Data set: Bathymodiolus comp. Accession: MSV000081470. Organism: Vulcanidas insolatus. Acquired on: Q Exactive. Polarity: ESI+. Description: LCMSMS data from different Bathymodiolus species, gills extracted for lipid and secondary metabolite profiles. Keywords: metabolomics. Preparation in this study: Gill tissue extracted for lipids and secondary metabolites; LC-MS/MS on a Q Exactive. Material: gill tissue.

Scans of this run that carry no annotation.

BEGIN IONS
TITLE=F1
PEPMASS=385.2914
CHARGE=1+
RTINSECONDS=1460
385.2926 100
340.7976 1
325.3296 4
324.3257 68
285.1318 5
276.8699 8
274.8729 1
117.0913 6
71.0861 1
60.0816 5
59.0612 8
59.0499 28
END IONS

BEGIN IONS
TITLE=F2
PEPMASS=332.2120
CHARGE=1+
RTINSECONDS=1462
332.2124 100
322.8387 2
304.8646 41
303.8674 15
302.8665 3
286.8539 11
285.8564 4
271.2726 8
270.2698 72
269.2667 19
268.2635 8
260.8748 34
259.8776 11
258.8784 4
242.8636 6
241.8665 2
180.8640 2
176.9890 3
176.9377 2
100.9887 2
98.9845 37
91.0545 2
END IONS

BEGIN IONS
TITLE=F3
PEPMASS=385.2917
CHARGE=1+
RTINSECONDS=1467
385.2925 100
344.7927 3
325.3287 6
324.3258 95
285.1304 2
276.8699 8
117.0913 9
60.0814 4
59.0611 6
59.0499 28
57.0706 3
57.0341 3
END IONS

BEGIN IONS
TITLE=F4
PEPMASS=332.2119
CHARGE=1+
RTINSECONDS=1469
332.2122 100
322.8377 2
304.8644 43
303.8675 15
302.8669 3
286.8538 12
285.8568 5
271.2724 7
270.2697 69
269.2667 19
268.2638 8
260.8747 40
259.8773 11
258.8771 4
242.8637 6
176.9886 4
174.9391 2
98.9845 33
57.0705 2
END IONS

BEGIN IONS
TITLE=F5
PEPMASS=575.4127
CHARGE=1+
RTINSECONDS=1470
575.4141 100
489.5191 1
386.2013 1
270.8779 1
192.1476 1
157.1567 1
104.1073 2
END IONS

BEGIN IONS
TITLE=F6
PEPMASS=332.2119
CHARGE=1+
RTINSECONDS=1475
332.2124 100
322.8383 2
304.8645 39
303.8676 13
302.8666 3
286.8538 12
285.8568 3
271.2725 7
270.2698 68
269.2666 20
268.2628 8
260.8749 33
259.8777 10
258.8772 4
242.8635 6
240.2686 2
180.8638 2
176.9885 3
174.9389 2
98.9846 30
91.0546 2
57.0705 2
END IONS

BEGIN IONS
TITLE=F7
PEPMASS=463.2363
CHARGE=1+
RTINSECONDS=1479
361.2053 11
344.1971 10
343.1944 100
343.1580 4
185.1151 3
89.0602 2
END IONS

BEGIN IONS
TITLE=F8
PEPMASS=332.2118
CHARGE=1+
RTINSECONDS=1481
332.2125 100
322.8382 2
304.8646 39
303.8673 14
302.8652 3
286.8538 12
285.8573 3
271.2728 7
270.2698 67
269.2668 20
268.2631 8
260.8749 33
259.8778 10
258.8777 4
242.8643 6
241.8668 2
180.8636 2
176.9891 3
100.9888 2
98.9846 34
91.0545 2
END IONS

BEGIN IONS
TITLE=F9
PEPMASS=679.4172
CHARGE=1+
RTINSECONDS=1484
646.0018 12
510.4211 11
401.2678 46
301.1400 100
212.0991 10
103.0586 9
89.0604 22
60.0544 8
END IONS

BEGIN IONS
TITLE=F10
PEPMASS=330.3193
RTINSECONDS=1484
330.3183 2
302.8667 7
270.2697 3
269.2666 64
268.2633 100
258.8771 5
98.9846 16
END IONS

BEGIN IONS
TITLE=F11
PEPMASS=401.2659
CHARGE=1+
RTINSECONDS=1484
401.2646 100
253.9303 2
145.0958 2
END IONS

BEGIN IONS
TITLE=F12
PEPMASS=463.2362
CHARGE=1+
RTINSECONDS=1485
361.2049 14
344.1980 11
343.1944 100
END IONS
